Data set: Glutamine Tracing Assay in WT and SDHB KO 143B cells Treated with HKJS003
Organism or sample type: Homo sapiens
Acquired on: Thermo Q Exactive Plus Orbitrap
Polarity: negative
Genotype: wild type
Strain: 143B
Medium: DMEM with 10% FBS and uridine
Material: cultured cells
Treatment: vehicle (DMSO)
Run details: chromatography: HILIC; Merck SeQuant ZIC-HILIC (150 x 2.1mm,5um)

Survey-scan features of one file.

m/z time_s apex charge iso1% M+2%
214.110 423 1.2e5 - - -
163.070 423 1.2e5 - - -
271.095 423 1.2e5 - - -
192.089 423 1.1e5 - - -
121.003 423 1.1e5 - - -
164.057 423 1.1e5 - - -
152.082 423 1.1e5 - - -
151.070 423 1.1e5 - - -
93.028 423 1.0e5 - - -
241.121 423 9.3e4 - - -
223.083 423 9.2e4 - - -
165.066 423 9.1e4 - - -
233.104 423 8.6e4 - - -
207.052 423 8.4e4 - - -
198.042 423 8.2e4 - - -
234.872 423 7.7e4 - - -
127.039 424 9.6e4 - - -
136.039 424 9.4e4 - - -
170.046 426 2.4e5 - - -
195.067 426 1.5e5 - - -
90.970 426 1.5e5 - - -
131.043 426 1.4e5 - - -
131.060 426 1.4e5 - - -
74.992 426 1.4e5 - - -
134.054 426 1.2e5 - - -
190.081 426 1.1e5 - - -
163.050 426 1.1e5 - - -
189.089 426 1.1e5 - - -
199.081 426 9.3e4 - - -
230.105 427 3.4e5 1 4 -
115.029 427 2.7e5 - - -
269.116 427 2.0e5 - - -
149.054 427 1.9e5 - - -
170.072 427 1.9e5 - - -
197.083 427 1.8e5 - - -
257.116 427 1.7e5 - - -
162.959 427 1.6e5 - - -
186.067 427 1.5e5 - - -
253.121 427 1.5e5 - - -
249.090 427 1.4e5 - - -
231.100 427 1.3e5 - - -
234.100 427 1.3e5 - - -
216.052 427 1.2e5 - - -
270.111 427 1.2e5 - - -
188.082 427 1.2e5 - - -
171.030 427 1.2e5 - - -
238.073 427 1.1e5 - - -
276.101 427 1.1e5 - - -
250.085 427 1.0e5 - - -
92.013 427 1.0e5 - - -
156.041 427 1.0e5 - - -
221.068 427 9.7e4 - - -
176.093 427 9.7e4 - - -
148.070 427 9.2e4 - - -
151.039 427 9.0e4 - - -
140.034 427 8.9e4 - - -
129.045 427 8.8e4 - - -
248.116 427 7.6e4 - - -
110.975 427 7.4e4 - - -
305.127 427 7.2e4 - - -
280.132 427 7.1e4 - - -
78.958 427 7.0e4 - - -
99.008 429 9.3e4 - - -
242.052 430 3.1e5 - - -
71.013 430 2.7e5 - - -
213.149 430 7.2e4 - - -
113.023 432 3.8e5 - - -
117.020 432 3.5e5 - - -
173.118 432 8.9e4 - - -
80.010 432 7.0e4 - - -
199.133 433 1.3e5 - - -
130.094 433 1.3e5 - - -
149.071 433 1.3e5 - - -
254.105 433 1.1e5 - - -
145.086 433 1.1e5 - - -
153.016 433 1.0e5 - - -
119.035 433 1.0e5 - - -
159.102 433 1.0e5 - - -
83.013 433 8.6e4 - - -
283.095 433 7.4e4 - - -
256.096 433 7.2e4 - - -
368.109 434 1.4e5 - - -
322.083 434 1.2e5 - - -
257.819 435 2.8e5 - - -
259.816 435 9.5e4 - - -
255.822 436 3.7e5 - - -
323.080 436 3.5e5 1 8 -
127.039 436 9.1e4 - - -
366.109 437 2.3e5 - - -
173.092 437 2.3e5 - - -
167.045 437 1.0e5 - - -
245.079 437 8.6e4 - - -
335.050 437 8.0e4 - - -
87.019 437 7.3e4 - - -
293.011 437 7.1e4 - - -
225.054 437 6.9e4 - - -
164.038 439 3.7e5 - - -
107.037 439 2.7e5 - - -
260.980 439 2.5e5 - - -
135.038 439 1.5e5 - - -
193.815 439 1.1e5 - - -
123.038 439 9.0e4 - - -
111.008 439 7.6e4 - - -
224.980 439 7.0e4 - - -
164.835 440 3.1e5 - - -
106.036 440 1.5e5 - - -
122.054 440 1.0e5 - - -
158.846 440 1.0e5 - - -
227.094 440 9.6e4 - - -
258.983 440 2.3e5 - - -
173.118 442 7.2e4 - - -
471.080 442 1.1e5 1 19 -
305.045 442 8.2e4 - - -
258.837 442 7.5e4 - - -
282.034 443 4.2e5 - - -
140.071 443 1.1e5 - - -
230.801 443 8.7e4 - - -
362.008 443 8.7e4 - - -
342.913 443 8.2e4 - - -
234.798 443 8.1e4 - - -
360.011 443 1.4e5 - - -
78.918 445 4.5e5 - - -
318.011 445 1.9e5 - - -
378.098 445 1.9e5 1 13 -
136.990 445 1.4e5 - - -
170.996 445 1.2e5 - - -
182.930 445 9.8e4 - - -
110.925 445 9.7e4 - - -
236.799 445 8.9e4 - - -
126.055 445 8.5e4 - - -
228.804 445 7.6e4 - - -
234.803 445 7.2e4 - - -
252.839 445 7.1e4 - - -
245.115 445 1.1e5 - - -
117.020 446 4.4e5 - - -
209.934 446 2.8e5 - - -
138.874 446 1.7e5 - - -
158.054 446 1.7e5 - - -
303.002 446 1.4e5 - - -
147.055 446 1.3e5 - - -
226.085 446 1.2e5 - - -
117.045 446 1.1e5 - - -
438.985 446 9.3e4 - - -
139.014 446 9.3e4 - - -
195.044 446 8.6e4 - - -
195.067 446 8.3e4 - - -
289.909 446 8.6e4 - - -
157.907 447 3.6e5 - - -
140.046 447 3.5e5 - - -
109.003 447 2.7e5 - - -
232.084 447 2.6e5 - - -
107.037 447 2.5e5 - - -
267.100 447 2.1e5 - - -
136.877 447 1.8e5 - - -
212.057 447 1.7e5 - - -
144.019 447 1.7e5 - - -
119.035 447 1.7e5 - - -
134.054 447 1.6e5 - - -
406.903 447 1.6e5 - - -
178.073 447 1.5e5 - - -
187.081 447 1.4e5 - - -
225.055 447 1.4e5 - - -
180.041 447 1.3e5 - - -
217.084 447 1.2e5 - - -
273.111 447 1.1e5 - - -
275.936 447 1.1e5 - - -
240.100 447 1.1e5 - - -
241.121 447 1.0e5 - - -
164.057 447 1.0e5 - - -
234.922 447 1.0e5 - - -
235.074 447 9.5e4 - - -
92.013 447 9.2e4 - - -
256.096 447 8.8e4 - - -
243.065 447 7.6e4 - - -
284.127 447 7.3e4 - - -
233.104 447 7.2e4 - - -
332.916 448 2.9e5 - - -
338.966 448 1.2e5 1 15 65
336.899 449 3.4e5 1 28 -
313.909 449 2.4e5 - - -
329.923 449 1.9e5 - - -
161.841 449 1.0e5 - - -
266.081 449 8.6e4 - - -
302.990 449 7.5e4 - - -
266.804 449 7.0e4 - - -
117.020 450 3.3e5 - - -
114.030 450 2.7e5 - - -
97.003 450 2.3e5 - - -
172.028 450 2.2e5 - - -
152.883 450 2.2e5 - - -
169.097 450 2.1e5 - - -
311.912 450 2.0e5 - - -
227.070 450 1.9e5 - - -
168.041 450 1.9e5 - - -
156.041 450 1.5e5 - - -
94.040 450 1.5e5 - - -
153.041 450 1.4e5 - - -
193.013 450 1.4e5 - - -
116.003 450 1.3e5 - - -
252.066 450 1.3e5 - - -
